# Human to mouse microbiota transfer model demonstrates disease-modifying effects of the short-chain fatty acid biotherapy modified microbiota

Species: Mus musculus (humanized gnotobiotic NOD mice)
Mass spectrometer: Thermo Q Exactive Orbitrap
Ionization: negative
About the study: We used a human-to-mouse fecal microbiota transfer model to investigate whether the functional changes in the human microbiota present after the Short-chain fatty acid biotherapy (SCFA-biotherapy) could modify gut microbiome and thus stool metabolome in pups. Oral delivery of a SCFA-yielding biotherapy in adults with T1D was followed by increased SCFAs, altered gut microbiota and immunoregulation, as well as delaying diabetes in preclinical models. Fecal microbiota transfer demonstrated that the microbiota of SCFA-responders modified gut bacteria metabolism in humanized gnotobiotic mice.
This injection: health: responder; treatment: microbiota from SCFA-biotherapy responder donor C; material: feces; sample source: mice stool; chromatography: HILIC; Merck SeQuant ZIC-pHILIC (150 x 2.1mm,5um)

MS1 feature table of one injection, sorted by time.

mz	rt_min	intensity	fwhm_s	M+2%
345.0265	17.02	2.9e5	16	-
393.0576	17.04	2.1e6	16	-
317.1967	17.04	6.5e5	12	-
711.2098	17.04	4.3e5	12	-
433.1925	17.04	3.4e5	16	-
356.1054	17.05	2.2e6	15	-
263.1144	17.05	5.7e5	18	-
452.3314	17.05	3.3e5	79	-
119.0015	17.05	2.6e5	39	-
317.1073	17.07	1.2e6	15	-
377.0855	17.07	1.1e6	15	-
299.1357	17.07	1.1e6	17	-
455.0577	17.07	7.4e5	14	-
277.1400	17.07	6.8e5	27	-
397.2087	17.07	5.1e5	15	-
301.0559	17.07	4.5e5	18	-
357.1001	17.09	1.4e6	15	-
455.1886	17.09	5.5e5	25	-
395.0565	17.09	4.2e5	13	-
141.9734	17.09	4.1e5	65	-
673.2550	17.10	1.5e6	11	15
493.0131	17.10	4.5e5	15	-
439.0836	17.10	4.2e5	14	-
351.0384	17.10	4.0e5	33	-
477.0388	17.10	3.6e5	13	-
419.1774	17.10	3.1e5	16	-
695.2350	17.10	2.8e5	11	-
450.2089	17.12	8.3e5	18	-
347.1209	17.13	5.0e5	12	-
657.2797	17.13	4.6e5	12	-
166.9835	17.13	2.5e5	91	-
378.0862	17.13	2.5e5	9	-
515.1240	17.15	5.0e5	27	-
390.1445	17.15	4.3e5	16	-
372.1036	17.15	2.7e5	14	-
343.1437	17.16	2.6e5	21	-
322.0774	17.18	7.0e5	17	-
317.0846	17.18	6.3e5	10	-
317.2178	17.18	5.9e5	15	-
389.1671	17.19	8.0e5	20	-
291.1556	17.19	6.0e5	16	-
259.0230	17.19	2.4e5	9	-
90.9711	17.21	1.6e6	7	-
400.1462	17.21	7.1e5	17	-
438.1248	17.22	4.4e5	20	-
380.0765	17.22	4.1e5	18	-
333.1414	17.24	7.4e5	16	-
325.1068	17.27	6.0e5	14	-
239.0558	17.28	9.9e5	19	-
740.4933	17.28	4.4e5	161	-
451.1909	17.28	4.3e5	41	-
262.9722	17.28	3.8e5	13	-
267.0157	17.31	2.5e5	25	-
665.2135	17.34	5.8e5	41	-
276.0721	17.34	4.5e5	18	-
345.1084	17.34	3.5e5	12	-
275.1359	17.38	7.5e5	15	-
139.0034	17.38	3.8e5	16	-
185.0088	17.39	1.8e6	15	-
226.0353	17.39	5.4e5	15	-
420.1551	17.41	2.9e6	26	-
179.0558	17.41	1.5e6	16	4
351.0976	17.41	7.1e5	19	-
251.1397	17.41	3.4e5	23	-
458.1110	17.42	2.6e5	19	-
398.1922	17.45	5.5e5	15	-
461.1880	17.45	4.3e5	28	-
421.1583	17.47	5.4e5	24	-
381.1079	17.50	2.3e6	18	-
198.0405	17.50	2.8e5	25	-
178.0718	17.52	1.3e6	18	-
278.0448	17.52	4.8e5	15	-
190.0505	17.55	3.7e5	20	-
424.1945	17.56	5.5e5	20	-
275.0883	17.59	7.5e5	16	6
307.0124	17.59	3.2e5	29	-
188.0198	17.61	3.3e5	14	-
456.1353	17.64	5.1e5	20	-
436.1932	17.67	3.0e5	20	-
319.1619	17.69	2.2e6	15	-
203.1035	17.69	8.3e5	15	-
333.1412	17.72	4.7e5	17	-
516.1179	17.72	2.7e5	19	-
213.0072	17.73	4.8e5	20	8
258.0615	17.73	3.1e5	23	-
305.0333	17.75	1.9e6	16	4
90.9712	17.81	1.9e6	40	-
205.0351	17.81	3.0e5	16	-
241.0117	17.83	2.8e6	13	-
389.1671	17.83	3.7e5	21	-
377.1673	17.87	4.3e5	17	-
369.0668	17.89	1.8e6	18	-
305.1464	17.89	5.5e5	14	-
379.0924	17.89	3.8e5	17	-
476.1871	17.89	2.8e5	20	-
259.0456	17.89	2.4e5	19	-
246.0616	17.90	4.5e5	15	-
238.0436	17.92	5.2e5	20	-
90.9712	17.94	1.8e6	4	-
178.9653	17.97	5.0e5	14	-
263.0406	17.97	3.0e5	15	-
193.0502	17.97	2.4e5	24	-
152.9861	17.98	4.3e5	14	-
90.9712	18.00	1.8e6	5	-
262.0565	18.00	1.0e6	16	-
249.0040	18.00	3.0e5	17	-
386.0838	18.05	2.5e5	32	-
380.0762	18.08	7.3e5	18	-
479.1985	18.12	9.6e5	26	-
189.0878	18.12	6.2e5	14	-
225.0071	18.15	1.4e6	14	5
243.0176	18.17	1.1e6	20	5
359.1242	18.19	3.4e5	18	-
339.0868	18.19	3.0e5	15	10
381.1077	18.23	9.0e5	18	6
96.9599	18.26	1.4e6	11	-
90.9712	18.30	1.9e6	40	-
244.1663	18.30	6.6e5	28	-
172.9576	18.34	2.9e5	61	-
168.9809	18.36	1.4e6	13	6
241.0020	18.36	4.8e5	16	-
217.9761	18.36	3.8e5	16	-
514.3240	18.37	1.1e6	177	-
357.1397	18.37	7.8e5	19	-
253.0020	18.39	2.8e5	15	-
154.0144	18.41	3.6e5	16	-
191.0195	18.45	1.8e6	29	2
244.0459	18.45	5.7e5	20	-
189.0402	18.45	2.6e5	16	-
297.0640	18.48	2.5e5	17	-
205.0350	18.55	3.2e5	21	-
286.0233	18.59	3.6e5	15	-
173.0088	18.63	3.1e5	19	-
281.0318	18.66	4.1e5	24	-
220.9758	18.67	1.3e6	23	-
268.0459	18.67	5.7e5	15	-
182.9966	18.69	8.1e5	12	6
232.0454	18.69	2.7e5	17	-
279.0176	18.70	1.3e6	16	-
208.9758	18.70	4.9e5	14	-
286.0562	18.70	3.2e5	14	-
390.1148	18.72	3.8e5	16	-
198.9915	18.74	1.1e6	12	-
157.0140	18.75	3.6e5	14	-
260.0406	18.75	3.6e5	15	-
223.0245	18.75	3.2e5	21	-
180.9422	18.75	2.5e5	20	-
354.0826	18.75	2.4e5	14	-
118.9418	18.77	2.2e6	23	-
194.9272	18.77	1.5e6	10	-
216.9089	18.77	8.1e5	15	-
285.0280	18.77	4.9e5	16	-
136.9398	18.77	4.8e5	22	14
158.9343	18.77	4.5e5	31	-
224.0561	18.77	3.6e5	13	-
88.9879	18.77	2.6e5	14	-
152.9174	18.78	8.2e5	22	-
98.9557	18.78	6.1e5	20	-
313.0680	18.78	3.8e5	13	-
234.9915	18.78	3.2e5	14	-
265.0018	18.80	2.5e5	17	-
355.0333	18.80	2.4e5	16	-
264.0179	18.84	3.9e5	20	-
438.1655	18.84	2.7e5	23	-
255.0177	18.91	2.6e5	21	-
140.9654	19.02	5.0e5	497	-
317.0509	19.08	6.4e5	19	-
349.1611	19.09	6.5e5	20	-
344.0731	19.13	4.1e5	16	-
238.9864	19.13	4.1e5	19	-
96.9599	19.17	2.6e6	8	-
381.1078	19.19	4.0e5	18	-
210.9915	19.24	1.2e6	14	4
254.9813	19.33	1.0e6	18	-
295.0488	19.33	3.6e5	15	6
261.0071	19.35	1.4e6	19	-
276.0265	19.41	8.1e5	15	-
277.0166	19.41	3.1e5	16	-
298.0234	19.42	3.7e5	15	-
254.0126	19.44	9.1e5	19	5
317.1462	19.49	3.7e5	25	-
168.9810	19.61	9.2e5	11	-
197.0089	19.61	2.9e5	20	-
231.9918	19.64	2.8e5	42	-
302.0514	19.69	2.1e6	12	3
489.3022	19.72	3.2e5	155	-
740.4932	19.72	3.2e5	152	-
515.3269	19.75	3.1e5	157	-
96.9599	19.80	1.5e6	5	-
514.3238	19.80	1.1e6	156	-
298.0235	19.83	4.9e5	11	-
320.9778	19.88	6.6e5	11	4
227.0195	19.88	4.4e5	11	-
234.9916	19.98	2.4e5	12	-
313.1555	20.01	2.9e5	33	-
288.0358	20.10	1.5e6	9	2
96.9599	20.13	1.4e6	15	-
184.9760	20.15	4.7e5	11	-
261.0071	20.34	1.7e6	16	5
231.9918	20.34	3.0e5	17	-
